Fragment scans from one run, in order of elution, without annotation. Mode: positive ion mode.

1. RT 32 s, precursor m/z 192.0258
{"mz_values": [120.043,92.049,146.059,145.072,135.092,148.073,133.051,106.067,147.058,162.053,134.059,190.087,149.071,131.058], "intensity_values": [1.00,0.34,0.11,0.09,0.08,0.08,0.07,0.07,0.07,0.07,0.07,0.06,0.05,0.05]}

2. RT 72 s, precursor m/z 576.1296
{"mz_values": [254.033,415.079,236.022,327.099,192.033,397.069,345.114,218.011,210.046,272.045,228.053,383.080,371.091,416.082], "intensity_values": [1.00,0.52,0.40,0.37,0.27,0.26,0.26,0.24,0.23,0.21,0.20,0.17,0.15,0.14]}

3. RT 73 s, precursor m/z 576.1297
{"mz_values": [254.033,415.081,236.023,397.069,210.043,228.054,192.033,272.045,416.084,218.013,327.103,174.022,398.071,309.093], "intensity_values": [1.00,0.81,0.54,0.45,0.40,0.37,0.34,0.32,0.25,0.20,0.19,0.17,0.14,0.14]}

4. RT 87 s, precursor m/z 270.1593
{"mz_values": [145.064,191.069,268.153,165.053,226.107,163.049,146.067,137.058,116.106,192.072,119.048,107.048,166.057,163.074], "intensity_values": [1.00,0.46,0.40,0.32,0.15,0.14,0.13,0.07,0.07,0.07,0.05,0.05,0.04,0.04]}

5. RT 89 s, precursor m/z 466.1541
{"mz_values": [287.100,288.103,268.153,270.074,123.050,169.056,152.031], "intensity_values": [1.00,0.12,0.10,0.09,0.04,0.03,0.03]}

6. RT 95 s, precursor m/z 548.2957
{"mz_values": [287.100,284.186,288.103,270.072,285.187,123.052,169.056], "intensity_values": [1.00,0.49,0.11,0.08,0.08,0.05,0.02]}

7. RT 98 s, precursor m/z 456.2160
{"mz_values": [175.078,115.074,192.106,268.152,176.081,335.082,177.073,193.106,247.103,130.048], "intensity_values": [1.00,0.19,0.16,0.13,0.10,0.08,0.06,0.06,0.05,0.05]}

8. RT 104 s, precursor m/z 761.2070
{"mz_values": [287.100,309.081,288.105,284.184,232.985,553.180,270.072,268.155,259.079,265.119], "intensity_values": [1.00,0.19,0.15,0.11,0.10,0.04,0.03,0.03,0.03,0.03]}

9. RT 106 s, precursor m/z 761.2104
{"mz_values": [287.099,288.103,309.083,232.985,284.184,553.192,318.094,567.175], "intensity_values": [1.00,0.15,0.15,0.12,0.07,0.04,0.03,0.02]}

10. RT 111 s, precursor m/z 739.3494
{"mz_values": [284.185,268.154,285.188,269.158,286.192,232.983,265.116,191.067], "intensity_values": [1.00,0.76,0.24,0.11,0.05,0.04,0.03,0.02]}

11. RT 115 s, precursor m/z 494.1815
{"mz_values": [284.185,268.154,285.187,286.190,116.105,207.103,269.155], "intensity_values": [1.00,0.18,0.14,0.08,0.08,0.05,0.04]}

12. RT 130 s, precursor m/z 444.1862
{"mz_values": [268.154,444.187,191.069,269.155,145.063,250.148,141.017,208.096,98.097,146.067,226.111,310.162,165.055,85.030], "intensity_values": [1.00,0.31,0.20,0.14,0.09,0.09,0.06,0.05,0.05,0.04,0.04,0.04,0.03,0.03]}

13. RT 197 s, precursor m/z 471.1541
{"mz_values": [223.085,165.089,224.089,251.092,170.057,363.101,327.124,177.056,196.076,310.096,195.092,295.151,274.094,233.078], "intensity_values": [1.00,0.27,0.22,0.19,0.13,0.10,0.09,0.09,0.08,0.08,0.07,0.07,0.05,0.05]}

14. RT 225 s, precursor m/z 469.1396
{"mz_values": [223.086,196.075,194.072,224.089,207.092,290.174,251.090,137.059,267.118,205.075,222.076,206.083,293.173,206.059], "intensity_values": [1.00,0.31,0.26,0.24,0.23,0.21,0.20,0.13,0.12,0.12,0.11,0.10,0.09,0.09]}

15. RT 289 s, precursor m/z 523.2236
{"mz_values": [207.091,319.154,375.137,233.106,249.137,487.202,339.159,291.149,208.106,234.112,192.081,346.097,377.132,247.122], "intensity_values": [1.00,0.89,0.76,0.74,0.58,0.53,0.41,0.38,0.34,0.33,0.30,0.25,0.24,0.23]}

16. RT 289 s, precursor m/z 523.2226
{"mz_values": [207.090,233.108,319.156,249.139,375.138,339.160,192.080,360.124,487.200,210.090,291.148,193.089,247.121,376.139], "intensity_values": [1.00,0.76,0.75,0.69,0.44,0.41,0.34,0.31,0.28,0.27,0.25,0.23,0.21,0.21]}

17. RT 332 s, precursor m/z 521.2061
{"mz_values": [207.091,319.154,233.106,249.136,247.122,291.148,248.129,192.079,234.112,320.159,208.101,210.090,193.086,209.108], "intensity_values": [1.00,0.82,0.62,0.62,0.32,0.30,0.28,0.26,0.23,0.20,0.18,0.17,0.16,0.13]}

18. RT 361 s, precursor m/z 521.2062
{"mz_values": [233.106,235.097,207.091,319.155,192.080,191.073,234.110,236.101,208.094,320.158,249.137,178.076,210.091,194.093], "intensity_values": [1.00,0.83,0.77,0.41,0.30,0.18,0.15,0.14,0.10,0.10,0.08,0.07,0.06,0.05]}

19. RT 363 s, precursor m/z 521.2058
{"mz_values": [233.106,207.090,235.097,319.153,192.077,234.111,191.073,249.139,236.100,208.093,178.075,98.059,193.083,210.089], "intensity_values": [1.00,0.73,0.59,0.32,0.28,0.18,0.17,0.11,0.11,0.10,0.07,0.06,0.06,0.05]}

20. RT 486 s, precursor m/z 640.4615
{"mz_values": [581.242,582.244,393.087,525.180,637.304,638.308,337.023,583.246,526.185,239.047,147.116,394.089,395.085,175.132], "intensity_values": [1.00,0.54,0.36,0.36,0.34,0.28,0.27,0.18,0.17,0.10,0.09,0.07,0.06,0.05]}

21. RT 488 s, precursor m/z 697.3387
{"mz_values": [581.243,637.305,659.287,582.246,638.309,525.180,393.086,660.292,337.023,583.248,639.308,526.183,147.116,394.088], "intensity_values": [1.00,0.72,0.41,0.33,0.26,0.25,0.12,0.09,0.09,0.07,0.06,0.05,0.03,0.03]}

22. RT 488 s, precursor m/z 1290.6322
{"mz_values": [637.305,659.287,638.307,581.239,660.287,639.309,582.249,637.222,525.178,655.330], "intensity_values": [1.00,0.41,0.32,0.22,0.15,0.09,0.04,0.03,0.02,0.02]}

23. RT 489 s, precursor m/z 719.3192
{"mz_values": [659.289,660.290,717.247,661.294,123.040,175.130,700.310], "intensity_values": [1.00,0.31,0.12,0.07,0.04,0.04,0.04]}

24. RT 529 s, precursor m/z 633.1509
{"mz_values": [633.150,355.068,357.067,224.064,164.917,356.067,285.008,301.060,223.066,431.075,195.096,277.104,358.076], "intensity_values": [1.00,0.04,0.04,0.04,0.04,0.03,0.03,0.03,0.03,0.02,0.02,0.02,0.02]}

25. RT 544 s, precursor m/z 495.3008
{"mz_values": [495.301,493.316,177.111,123.041,493.265,223.092,221.113,263.127], "intensity_values": [1.00,0.11,0.07,0.06,0.06,0.05,0.04,0.04]}

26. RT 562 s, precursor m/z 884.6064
{"mz_values": [884.609,539.526,556.533,557.532,538.516,123.038,540.523], "intensity_values": [1.00,0.08,0.05,0.05,0.04,0.03,0.03]}

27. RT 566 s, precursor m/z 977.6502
{"mz_values": [527.300,471.237,415.173,581.236,637.305,731.419,528.304,563.229,693.364,583.363,472.243,675.349,619.289,638.306], "intensity_values": [1.00,0.94,0.91,0.50,0.47,0.30,0.29,0.28,0.27,0.24,0.23,0.23,0.21,0.19]}

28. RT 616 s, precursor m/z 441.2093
{"mz_values": [193.083,237.109,123.040,137.058,223.095,133.088,121.064,367.172,89.060,179.107,239.149,295.148,261.138,208.087], "intensity_values": [1.00,0.90,0.75,0.58,0.52,0.48,0.47,0.45,0.44,0.43,0.43,0.43,0.40,0.40]}

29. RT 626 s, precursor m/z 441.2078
{"mz_values": [123.041,121.063,133.082,209.117,441.206,237.111,233.190,89.057,181.080,209.078,165.093,239.144,277.217,315.179], "intensity_values": [1.00,0.66,0.65,0.60,0.59,0.49,0.48,0.47,0.44,0.41,0.36,0.34,0.34,0.33]}

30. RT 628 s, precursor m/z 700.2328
{"mz_values": [355.069,697.648,299.061,698.650,223.063,285.009,359.027,356.071,371.105,281.051,73.046,429.084,372.104,357.076], "intensity_values": [1.00,0.88,0.62,0.50,0.45,0.39,0.37,0.32,0.29,0.17,0.14,0.13,0.13,0.11]}

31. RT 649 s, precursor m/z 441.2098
{"mz_values": [121.062,237.111,233.194,123.043,179.105,139.071,253.150,255.114,239.143,381.187,223.093,183.059,315.179,439.206], "intensity_values": [1.00,0.93,0.86,0.74,0.72,0.63,0.63,0.56,0.54,0.52,0.49,0.47,0.46,0.46]}

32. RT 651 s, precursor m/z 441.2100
{"mz_values": [121.063,123.040,439.228,195.095,133.085,237.115,137.060,235.129,253.102,181.081,251.089,233.189,179.066,277.217], "intensity_values": [1.00,0.51,0.46,0.40,0.34,0.30,0.30,0.27,0.27,0.24,0.24,0.24,0.23,0.23]}

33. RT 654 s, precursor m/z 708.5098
{"mz_values": [607.390,551.328,663.452,495.264,608.393,664.457,552.329,708.514,496.269,439.201,665.459,609.396,553.337,497.274], "intensity_values": [1.00,0.95,0.86,0.73,0.41,0.39,0.37,0.27,0.22,0.16,0.10,0.08,0.07,0.05]}

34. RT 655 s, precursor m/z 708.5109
{"mz_values": [607.390,551.328,495.265,663.453,608.394,664.455,552.330,708.512,496.269,439.202,665.463,553.335,609.399,497.268], "intensity_values": [1.00,0.90,0.82,0.78,0.40,0.34,0.33,0.26,0.24,0.14,0.09,0.07,0.07,0.03]}

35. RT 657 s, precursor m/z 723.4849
{"mz_values": [685.435,686.439,551.327,495.264,607.390,663.452,608.395,552.330,664.458,496.268,687.443,439.202,609.400], "intensity_values": [1.00,0.28,0.27,0.23,0.22,0.15,0.09,0.08,0.08,0.06,0.05,0.05,0.02]}

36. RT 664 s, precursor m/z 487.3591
{"mz_values": [487.359,255.119,223.098,197.076], "intensity_values": [1.00,0.05,0.05,0.04]}

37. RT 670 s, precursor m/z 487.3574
{"mz_values": [487.361,181.083,137.058,197.076,281.137,209.072,297.130,277.210,283.106,237.101], "intensity_values": [1.00,0.11,0.08,0.07,0.07,0.06,0.06,0.06,0.06,0.06]}

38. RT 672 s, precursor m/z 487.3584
{"mz_values": [487.358,123.040,181.083,179.067,130.107,165.088,485.357], "intensity_values": [1.00,0.24,0.08,0.07,0.07,0.06,0.05]}

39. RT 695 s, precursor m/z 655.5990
{"mz_values": [655.599,123.040,341.153,209.077,181.081,197.078,223.091,325.129,165.054,653.372,133.085,193.079], "intensity_values": [1.00,0.09,0.05,0.04,0.04,0.04,0.04,0.04,0.03,0.03,0.03,0.03]}

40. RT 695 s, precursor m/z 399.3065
{"mz_values": [399.306,121.061,165.090,209.075,123.040,181.083,179.105,193.084,217.104,397.180], "intensity_values": [1.00,0.14,0.12,0.11,0.11,0.10,0.05,0.05,0.05,0.05]}

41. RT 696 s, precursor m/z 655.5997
{"mz_values": [655.598,237.107,653.576,209.075,163.071,123.041,295.148,251.126,195.094,121.058,235.130,279.123], "intensity_values": [1.00,0.08,0.06,0.06,0.05,0.05,0.05,0.05,0.05,0.04,0.04,0.04]}

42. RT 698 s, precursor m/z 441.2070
{"mz_values": [253.105,197.078,89.060,121.064,237.110,255.117,123.039,193.077,163.072,180.113,439.225,107.082,277.139,439.260], "intensity_values": [1.00,0.97,0.84,0.73,0.67,0.67,0.66,0.48,0.40,0.40,0.39,0.37,0.37,0.37]}

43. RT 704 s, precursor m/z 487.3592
{"mz_values": [487.358,209.077,123.040,297.129,485.249,221.112,253.108,121.059,89.057,177.090], "intensity_values": [1.00,0.10,0.06,0.05,0.05,0.04,0.04,0.04,0.04,0.04]}

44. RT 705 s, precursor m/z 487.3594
{"mz_values": [487.361,123.039,181.086,137.054,267.115,484.366], "intensity_values": [1.00,0.10,0.05,0.05,0.04,0.04]}

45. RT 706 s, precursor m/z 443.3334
{"mz_values": [443.332,123.039,237.110,165.089,121.060,181.085,295.154,253.147,183.063,251.125], "intensity_values": [1.00,0.11,0.11,0.07,0.07,0.06,0.04,0.04,0.04,0.04]}

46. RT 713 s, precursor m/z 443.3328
{"mz_values": [443.334,121.063,197.078,255.118,165.085,123.037,195.096,137.053,181.085,124.047,233.186], "intensity_values": [1.00,0.10,0.08,0.06,0.06,0.05,0.04,0.04,0.04,0.03,0.03]}

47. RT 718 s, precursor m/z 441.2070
{"mz_values": [123.040,237.108,209.079,179.102,193.079,177.086,439.232,251.123,181.079,121.062], "intensity_values": [1.00,0.64,0.61,0.52,0.51,0.41,0.40,0.39,0.37,0.30]}

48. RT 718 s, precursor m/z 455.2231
{"mz_values": [123.040,209.075,197.077,453.250,211.093,267.119,153.049,237.109,323.147,235.126,137.055,453.211,151.070,191.068], "intensity_values": [1.00,0.60,0.43,0.39,0.36,0.33,0.33,0.33,0.30,0.29,0.28,0.28,0.26,0.26]}

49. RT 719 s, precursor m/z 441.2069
{"mz_values": [123.041,121.063,235.128,209.077,255.120,197.078,179.068,133.084,137.059,179.103,181.081,439.221,295.150,193.083], "intensity_values": [1.00,0.82,0.72,0.64,0.61,0.57,0.53,0.50,0.46,0.45,0.42,0.42,0.41,0.39]}

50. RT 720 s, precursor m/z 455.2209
{"mz_values": [209.075,193.082,237.115,221.113,455.218,165.048,295.147,179.065,311.149,164.073,123.038,205.120,267.121,197.078], "intensity_values": [1.00,0.56,0.55,0.52,0.47,0.42,0.38,0.37,0.37,0.35,0.32,0.32,0.32,0.31]}

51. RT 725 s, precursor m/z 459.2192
{"mz_values": [457.348,123.040,179.068,181.084,197.085,137.056,193.079,253.103,238.107,180.074,183.062,295.147,121.063], "intensity_values": [1.00,0.23,0.14,0.08,0.08,0.08,0.07,0.06,0.06,0.06,0.06,0.05,0.05]}

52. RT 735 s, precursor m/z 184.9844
{"mz_values": [97.968,116.970,113.963,126.967,131.973,118.966,84.959,117.981,136.953,72.936,118.942,159.968,127.974,132.971], "intensity_values": [1.00,0.97,0.83,0.48,0.36,0.27,0.24,0.19,0.17,0.16,0.14,0.13,0.11,0.10]}

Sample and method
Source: Homo sapiens
Acquired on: maXis
Treatment: shipping simulation
Material: urine
Data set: Urine Storage Study 5.16.22
Tags: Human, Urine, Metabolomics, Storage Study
